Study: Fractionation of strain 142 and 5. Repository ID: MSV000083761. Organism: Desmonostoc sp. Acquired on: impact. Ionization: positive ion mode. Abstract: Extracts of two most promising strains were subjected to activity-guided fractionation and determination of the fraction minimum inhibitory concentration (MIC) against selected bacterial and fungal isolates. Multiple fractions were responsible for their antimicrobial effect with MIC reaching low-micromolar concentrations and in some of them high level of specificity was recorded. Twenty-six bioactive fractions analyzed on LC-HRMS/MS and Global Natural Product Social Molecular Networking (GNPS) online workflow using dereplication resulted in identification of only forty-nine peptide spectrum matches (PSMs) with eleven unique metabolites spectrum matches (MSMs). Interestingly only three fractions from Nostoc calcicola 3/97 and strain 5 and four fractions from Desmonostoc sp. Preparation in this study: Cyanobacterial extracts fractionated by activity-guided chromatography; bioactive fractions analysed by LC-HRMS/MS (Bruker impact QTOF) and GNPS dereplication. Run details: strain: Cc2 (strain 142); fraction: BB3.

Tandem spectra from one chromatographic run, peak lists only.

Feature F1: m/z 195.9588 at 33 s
100.9151 15
105.9179 9
107.0120 7
115.9408 7
118.9255 100
119.9278 10
120.9227 8
133.9498 15
136.9376 6
151.0027 8

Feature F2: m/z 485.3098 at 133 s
117.0906 20
184.1703 100
385.2811 22

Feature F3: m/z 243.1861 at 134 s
102.0919 76
103.0942 8
123.1181 49
124.1206 5
128.1076 11
143.0976 6
145.0504 20
162.0784 9
193.1403 32
202.1095 100

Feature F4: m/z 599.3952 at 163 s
184.1711 17
216.1288 9
298.2070 6
599.3960 100

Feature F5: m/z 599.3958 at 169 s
102.0910 2
184.1713 14
216.1241 7
298.2054 11
385.2770 4
499.3075 4
599.3951 100

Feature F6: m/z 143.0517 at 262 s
97.9695 6
105.9812 10
114.9153 6
114.9866 13
116.9100 68
118.9259 4
123.9942 5
132.9260 17
134.9212 100
135.9260 4

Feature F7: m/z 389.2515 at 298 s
150.9529 14
199.9452 7
228.9685 15
229.9696 9
230.9635 11
232.9072 8
248.9227 7
309.9150 10
387.2423 8
389.2551 100

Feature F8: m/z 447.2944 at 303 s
141.1651 9
149.0252 56
150.0268 6
445.2870 5
447.2971 100

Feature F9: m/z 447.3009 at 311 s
141.1648 5
149.0246 64
167.0349 4
447.2970 100

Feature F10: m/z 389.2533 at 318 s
149.0245 6
150.9522 9
197.9499 7
228.9655 9
230.9640 10
232.9092 12
309.9162 9
310.9274 6
387.2364 13
389.2545 100

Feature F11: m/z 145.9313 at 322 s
97.9680 7
103.0549 100
105.0711 11
105.9812 22
114.9877 15
116.9104 65
131.0501 73
134.9213 99
135.9254 13
136.9186 8

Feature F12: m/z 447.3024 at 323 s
149.0253 63
254.9464 4
447.2984 100

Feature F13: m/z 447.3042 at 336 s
141.1643 12
149.0249 76
150.0296 5
167.0357 6
447.2987 100

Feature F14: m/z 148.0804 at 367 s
103.0550 100
104.0587 11
105.0708 9
131.0504 52
132.0532 13

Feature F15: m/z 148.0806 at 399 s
103.0547 100
104.0576 12
105.0712 6
131.0506 51
132.0542 14
134.9216 4

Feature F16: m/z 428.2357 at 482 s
216.1254 4
269.8969 26
271.8897 4
428.2348 100

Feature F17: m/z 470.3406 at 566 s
329.1749 41
470.3380 100

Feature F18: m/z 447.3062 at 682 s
149.0240 100
150.0305 10
445.2801 9

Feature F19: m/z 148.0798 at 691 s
102.0468 5
103.0546 100
104.0582 12
105.0708 5
131.0503 59
132.0547 7
134.9208 4
148.0794 4

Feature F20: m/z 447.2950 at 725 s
141.1661 7
149.0247 40
150.0287 5
167.0360 3
447.2987 100

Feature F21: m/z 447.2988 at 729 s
149.0248 59
167.0358 5
447.2981 100

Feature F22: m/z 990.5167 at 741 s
136.0798 4
424.2100 5
434.1874 8
773.4075 100
774.4113 42
775.4066 34
776.4026 6
929.5129 4
972.5122 6

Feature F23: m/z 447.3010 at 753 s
141.1629 5
149.0245 36
150.0267 4
445.2889 4
447.2968 100

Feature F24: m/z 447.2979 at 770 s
141.1630 5
149.0253 41
150.0271 4
393.0925 4
445.2778 6
447.2979 100

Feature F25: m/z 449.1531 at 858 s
149.0245 59
150.0285 6
331.1329 7
337.0252 13
393.0885 20
394.0931 6
447.2975 100

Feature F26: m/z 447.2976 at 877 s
149.0257 41
150.0258 4
167.0385 4
254.9461 6
337.0314 5
393.0907 13
447.2991 100

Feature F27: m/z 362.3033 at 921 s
102.0922 56
123.1182 42
128.1112 5
234.1809 7
283.2681 42
284.2675 9
302.1995 46
340.3268 100
341.3301 17
362.3025 24

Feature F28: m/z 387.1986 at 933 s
119.0487 5
175.0182 30
181.0297 3
231.0791 12
275.0733 17
331.1349 100
332.1369 21
387.1998 7

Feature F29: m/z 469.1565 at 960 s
313.2807 42
329.1767 58
469.1562 100

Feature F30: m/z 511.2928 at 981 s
339.2944 6
469.3322 11
511.2935 100

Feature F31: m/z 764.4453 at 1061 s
237.2247 23
311.2619 18
329.2732 29
519.2859 100
519.7883 74
520.2822 58
520.7888 23
547.2475 68
548.2462 21
549.2452 23

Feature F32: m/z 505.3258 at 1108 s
503.2279 62
503.3233 100

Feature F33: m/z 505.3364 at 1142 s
176.9943 5
195.0054 5
503.3294 9
505.3409 100

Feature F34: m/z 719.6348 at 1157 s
184.0770 7
719.6375 100

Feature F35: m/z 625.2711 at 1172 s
575.2435 4
607.2634 30
608.2643 8
625.2711 100

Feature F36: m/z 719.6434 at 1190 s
184.0787 5
719.6367 100

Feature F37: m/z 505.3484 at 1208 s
195.0067 100
503.3294 78

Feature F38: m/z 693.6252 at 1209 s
693.4851 16
693.6184 100

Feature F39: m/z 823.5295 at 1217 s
822.5125 2
823.5235 100

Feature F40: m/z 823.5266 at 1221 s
184.0707 1
823.5256 100

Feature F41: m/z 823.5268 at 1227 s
184.0765 1
821.5071 1
823.5262 100

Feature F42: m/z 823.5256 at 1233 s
184.0759 1
821.5269 1
823.5257 100

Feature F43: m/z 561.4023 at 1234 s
561.4031 100

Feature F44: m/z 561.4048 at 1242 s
313.2772 4
561.4058 100

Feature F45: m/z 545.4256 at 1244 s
121.1035 21
545.4210 100

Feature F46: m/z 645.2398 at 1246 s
133.0880 3
177.1109 3
551.2124 4
595.2026 8
596.2090 4
601.2500 3
613.2044 4
627.2328 4
643.4366 4
645.2387 100

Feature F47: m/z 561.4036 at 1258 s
561.4026 100

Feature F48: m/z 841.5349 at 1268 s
839.5079 6
841.5345 100

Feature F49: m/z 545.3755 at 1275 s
544.3942 5
545.3703 100

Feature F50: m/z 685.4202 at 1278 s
497.3127 2
639.3292 6
640.3306 2
685.4207 100

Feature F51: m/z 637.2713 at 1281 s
369.1892 5
577.2460 3
578.2526 2
611.3350 10
637.2714 100

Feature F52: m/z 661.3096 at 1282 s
605.2538 2
659.2498 2
661.3091 100

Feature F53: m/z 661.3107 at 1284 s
659.2610 2
659.4327 2
661.3090 100

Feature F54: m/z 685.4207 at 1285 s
639.3237 8
685.4213 100

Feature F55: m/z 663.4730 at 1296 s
661.4540 28
663.4694 100

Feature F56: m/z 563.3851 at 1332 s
561.4007 11
563.3821 100

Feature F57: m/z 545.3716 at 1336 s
191.1066 20
192.1121 4
209.1177 5
253.1096 15
254.1080 3
543.3411 4
545.3725 100

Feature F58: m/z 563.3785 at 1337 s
561.3984 12
561.4579 4
563.3830 100

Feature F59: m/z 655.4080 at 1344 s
525.1797 4
581.2518 35
582.2529 12
637.3123 100
638.3146 42
639.3315 5
640.3221 3
655.4074 35

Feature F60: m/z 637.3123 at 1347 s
393.0904 5
525.1860 13
526.1904 3
581.2491 100
582.2523 29
583.2560 4
637.3120 79
